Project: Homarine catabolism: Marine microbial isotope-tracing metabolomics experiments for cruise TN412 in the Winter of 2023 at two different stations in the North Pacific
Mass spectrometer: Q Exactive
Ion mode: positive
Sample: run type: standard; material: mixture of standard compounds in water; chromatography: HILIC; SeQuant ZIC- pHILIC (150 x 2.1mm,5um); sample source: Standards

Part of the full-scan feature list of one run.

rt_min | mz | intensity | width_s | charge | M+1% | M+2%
24.20 | 88.051 | 5.0e4 | 75 | - | - | -
24.20 | 179.093 | 4.7e4 | 10 | - | - | -
24.22 | 128.082 | 7.5e4 | 17 | - | - | -
24.22 | 166.098 | 2.7e4 | 45 | - | - | -
24.25 | 77.039 | 1.3e5 | 58 | - | - | -
24.25 | 192.954 | 5.5e4 | 85 | - | - | -
24.25 | 118.986 | 2.7e4 | 43 | - | - | -
24.26 | 79.018 | 9.3e4 | 14 | - | - | -
24.26 | 116.989 | 8.5e4 | 33 | - | - | -
24.26 | 208.967 | 5.9e4 | 113 | - | - | -
24.26 | 141.077 | 3.2e4 | 10 | - | - | -
24.26 | 169.108 | 2.8e4 | 16 | - | - | -
24.26 | 98.991 | 2.7e4 | 12 | - | - | -
24.28 | 98.978 | 2.8e4 | 6 | - | - | -
24.29 | 88.024 | 5.5e4 | 11 | - | - | -
24.31 | 213.278 | 3.0e4 | 44 | - | - | -
24.32 | 128.019 | 3.7e4 | 50 | - | - | -
24.32 | 202.005 | 2.8e4 | 54 | - | - | -
24.34 | 171.102 | 2.5e4 | 15 | - | - | -
24.36 | 83.038 | 8.9e4 | 20 | - | - | -
24.36 | 148.943 | 2.7e4 | 26 | - | - | -
24.37 | 104.071 | 2.3e5 | 35 | - | - | -
24.37 | 88.024 | 5.9e4 | 13 | - | - | -
24.37 | 345.942 | 2.7e4 | 14 | - | - | -
24.37 | 111.081 | 2.6e4 | 54 | - | - | -
24.40 | 96.053 | 8.8e4 | 54 | - | - | -
24.40 | 94.546 | 8.0e4 | 15 | - | - | -
24.40 | 150.976 | 5.0e4 | 54 | - | - | -
24.40 | 133.967 | 4.6e4 | 59 | - | - | -
24.40 | 177.026 | 3.3e4 | 57 | - | - | -
24.40 | 110.060 | 3.1e4 | 37 | - | - | -
24.42 | 328.978 | 4.2e4 | 10 | - | - | -
24.42 | 73.065 | 2.9e4 | 16 | - | - | -
24.43 | 89.060 | 3.2e4 | 52 | - | - | -
24.43 | 216.969 | 2.9e4 | 16 | - | - | -
24.43 | 72.069 | 2.9e4 | 16 | - | - | -
24.45 | 157.028 | 1.2e5 | 102 | - | - | -
24.45 | 236.113 | 8.5e4 | 46 | - | - | -
24.45 | 135.102 | 3.3e4 | 7 | - | - | -
24.45 | 304.248 | 3.2e4 | 8 | - | - | -
24.46 | 155.107 | 3.0e4 | 55 | - | - | -
24.46 | 125.986 | 2.8e4 | 35 | - | - | -
24.48 | 100.064 | 4.4e4 | 27 | - | - | -
24.48 | 154.061 | 2.5e4 | 39 | - | - | -
24.49 | 127.075 | 2.8e4 | 8 | - | - | -
24.49 | 97.065 | 2.7e4 | 5 | - | - | -
24.53 | 99.056 | 2.1e5 | 67 | - | - | -
24.53 | 90.092 | 1.6e5 | 85 | - | - | -
24.53 | 148.943 | 2.5e4 | 7 | - | - | -
24.56 | 77.039 | 1.3e5 | 26 | - | - | -
24.56 | 127.075 | 2.5e4 | 8 | - | - | -
24.57 | 128.118 | 1.9e5 | 18 | - | - | -
24.57 | 132.077 | 2.8e4 | 14 | - | - | -
24.57 | 132.102 | 2.4e4 | 14 | - | - | -
24.59 | 94.546 | 6.6e4 | 15 | - | - | -
24.59 | 120.085 | 3.5e4 | 36 | - | - | -
24.59 | 128.071 | 3.2e4 | 80 | - | - | -
24.59 | 106.050 | 2.6e4 | 13 | - | - | -
24.60 | 112.076 | 2.6e4 | 83 | - | - | -
24.62 | 98.991 | 2.7e4 | 12 | - | - | -
24.63 | 113.964 | 5.5e4 | 49 | - | - | -
24.63 | 111.067 | 4.6e4 | 26 | - | - | -
24.65 | 229.072 | 3.3e4 | 82 | - | - | -
24.65 | 334.089 | 2.7e4 | 144 | - | - | -
24.66 | 108.056 | 4.0e4 | 44 | - | - | -
24.68 | 91.543 | 1.3e5 | 100 | - | - | -
24.68 | 136.062 | 5.7e4 | 72 | - | - | -
24.68 | 142.004 | 4.9e4 | 60 | - | - | -
24.68 | 127.076 | 3.0e4 | 7 | - | - | -
24.70 | 237.954 | 3.2e4 | 16 | - | - | -
24.70 | 214.255 | 2.9e4 | 8 | - | - | -
24.71 | 61.048 | 9.6e4 | 53 | - | - | -
24.71 | 77.009 | 3.1e4 | 19 | - | - | -
24.73 | 212.938 | 7.5e4 | 18 | - | - | -
24.73 | 116.989 | 7.1e4 | 12 | - | - | -
24.73 | 202.005 | 2.7e4 | 10 | - | - | -
24.73 | 181.122 | 2.6e4 | 13 | - | - | -
24.73 | 71.050 | 2.5e4 | 26 | - | - | -
24.74 | 199.169 | 4.9e4 | 19 | - | - | -
24.74 | 137.984 | 4.1e4 | 14 | - | - | -
24.74 | 159.065 | 3.7e4 | 52 | - | - | -
24.74 | 172.116 | 2.9e4 | 39 | - | - | -
24.74 | 199.180 | 2.5e4 | 54 | - | - | -
24.76 | 97.040 | 5.7e4 | 70 | - | - | -
24.76 | 214.971 | 5.6e4 | 25 | - | - | -
24.76 | 175.054 | 3.7e4 | 23 | - | - | -
24.76 | 196.961 | 3.0e4 | 16 | - | - | -
24.77 | 154.948 | 1.2e5 | 19 | - | - | -
24.77 | 267.976 | 3.2e4 | 20 | - | - | -
24.79 | 97.065 | 2.9e4 | 27 | - | - | -
24.80 | 94.546 | 6.0e4 | 21 | - | - | -
24.82 | 138.066 | 7.6e4 | 28 | - | - | -
24.82 | 81.045 | 3.3e4 | 68 | - | - | -
24.82 | 223.953 | 3.2e4 | 12 | - | - | -
24.84 | 124.087 | 2.1e5 | 56 | - | - | -
24.84 | 110.072 | 1.2e5 | 94 | - | - | -
24.84 | 96.053 | 7.7e4 | 20 | - | - | -
24.84 | 139.112 | 2.6e4 | 9 | - | - | -
24.85 | 120.972 | 2.2e5 | 9 | - | - | -
24.85 | 118.086 | 2.0e5 | 50 | - | - | -
